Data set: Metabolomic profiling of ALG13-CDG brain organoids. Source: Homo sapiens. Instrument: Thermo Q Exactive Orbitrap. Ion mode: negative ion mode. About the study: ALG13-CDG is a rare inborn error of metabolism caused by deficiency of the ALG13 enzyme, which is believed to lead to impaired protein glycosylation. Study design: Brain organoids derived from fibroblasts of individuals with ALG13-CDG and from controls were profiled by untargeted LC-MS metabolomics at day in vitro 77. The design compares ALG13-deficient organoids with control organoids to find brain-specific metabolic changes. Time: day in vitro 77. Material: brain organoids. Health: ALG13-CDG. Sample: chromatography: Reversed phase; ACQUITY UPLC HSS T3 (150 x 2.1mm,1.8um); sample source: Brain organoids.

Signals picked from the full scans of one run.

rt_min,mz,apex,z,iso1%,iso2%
1.54,125.025,5.9e5,-,-,-
1.55,310.125,1.6e7,1,10,-
1.55,116.929,1.1e7,-,-,-
1.55,494.195,5.1e6,1,15,-
1.55,405.142,3.0e6,-,-,-
1.55,401.130,7.9e5,-,-,-
1.55,378.131,7.6e5,-,-,-
1.55,368.092,6.4e5,-,-,-
1.55,387.164,6.3e5,-,-,-
1.56,237.084,4.6e6,-,-,-
1.56,579.208,3.1e6,1,24,-
1.56,424.198,2.9e6,-,-,-
1.56,499.231,2.5e6,-,-,-
1.56,477.176,1.8e6,1,18,-
1.56,513.147,9.6e5,-,-,-
1.56,498.176,8.3e5,-,-,-
1.56,390.142,8.3e5,-,-,-
1.56,548.225,8.0e5,-,-,-
1.56,312.141,7.5e5,-,-,-
1.57,606.260,1.3e7,1,22,9
1.57,130.062,9.0e6,1,6,-
1.57,368.160,4.9e6,1,14,5
1.57,737.328,2.2e6,1,31,-
1.57,415.139,7.5e5,-,-,-
1.57,975.422,7.2e5,1,59,-
1.58,844.356,4.3e6,1,37,12
1.59,713.288,1.2e7,1,26,13
1.59,238.089,7.6e6,-,-,-
1.59,238.091,6.3e6,-,-,-
1.59,951.382,4.7e6,1,39,18
1.59,235.076,3.3e6,-,-,-
1.59,122.976,2.6e6,-,-,-
1.59,473.175,1.1e6,1,20,-
1.59,253.086,9.1e5,-,-,-
1.59,267.065,6.9e5,-,-,-
1.59,251.071,6.8e5,-,-,-
1.59,236.597,6.3e5,-,-,-
1.60,79.956,3.4e6,-,-,-
1.60,140.986,8.5e5,-,-,-
1.60,237.589,6.4e5,-,-,-
1.61,114.056,1.4e7,1,8,-
1.62,116.929,5.0e6,-,-,-
1.62,384.163,1.8e6,-,-,-
1.62,294.119,8.6e5,-,-,-
1.63,239.077,1.3e7,-,-,-
1.63,458.181,8.3e6,1,17,4
1.63,549.197,7.6e5,1,31,-
1.63,242.080,6.0e5,-,-,-
1.64,119.035,5.8e6,-,-,-
1.64,678.306,6.5e5,1,33,-
1.64,770.205,6.2e5,1,57,-
1.64,385.156,6.1e5,-,-,-
1.65,212.075,1.1e7,-,-,-
1.65,325.125,7.3e6,1,11,-
1.65,116.929,5.5e6,-,-,-
1.65,127.051,2.4e6,-,-,-
1.65,124.007,1.9e6,-,-,-
1.65,471.177,6.8e5,-,-,-
1.65,495.198,5.7e5,-,-,-
1.66,452.148,1.6e6,1,14,-
1.66,237.101,1.6e6,-,-,-
1.66,681.239,9.8e5,-,-,-
1.66,237.105,7.9e5,-,-,-
1.66,182.075,7.3e5,-,-,-
1.67,239.077,1.6e7,-,-,-
1.67,79.957,8.7e6,-,-,-
1.67,732.292,8.0e5,-,-,-
1.68,383.160,1.4e7,-,-,-
1.68,89.025,5.2e6,-,-,-
1.68,113.025,3.7e6,-,-,-
1.68,254.088,2.3e6,-,-,-
1.68,284.098,1.9e6,1,15,-
1.68,417.143,1.7e6,-,-,-
1.68,420.162,6.5e5,-,-,-
1.68,405.142,6.1e5,-,-,-
1.69,88.040,1.3e7,-,-,-
1.69,116.072,9.7e6,-,-,-
1.69,298.114,5.6e6,1,14,-
1.69,268.104,3.9e6,1,9,-
1.69,161.046,3.8e6,-,-,-
1.69,359.119,1.1e6,1,17,-
1.69,288.075,1.0e6,1,13,-
1.69,237.055,9.6e5,-,-,-
1.70,128.035,1.5e6,-,-,-
1.70,71.014,1.4e6,-,-,-
1.70,362.105,1.4e6,-,-,-
1.70,237.130,1.1e6,-,-,-
1.70,475.209,8.2e5,-,-,-
1.72,130.062,3.7e6,-,-,-
1.72,101.024,2.9e6,-,-,-
1.72,151.061,1.1e6,-,-,-
1.72,376.136,7.3e5,-,-,-
1.73,196.073,1.9e7,1,8,1
1.73,434.172,1.1e7,1,18,4
1.74,115.921,8.6e6,-,-,-
1.74,79.957,7.4e6,-,-,-
1.74,119.035,6.6e6,-,-,-
1.74,100.934,1.7e6,-,-,-
1.74,295.998,1.1e6,1,14,-
1.74,116.929,6.2e6,-,-,-
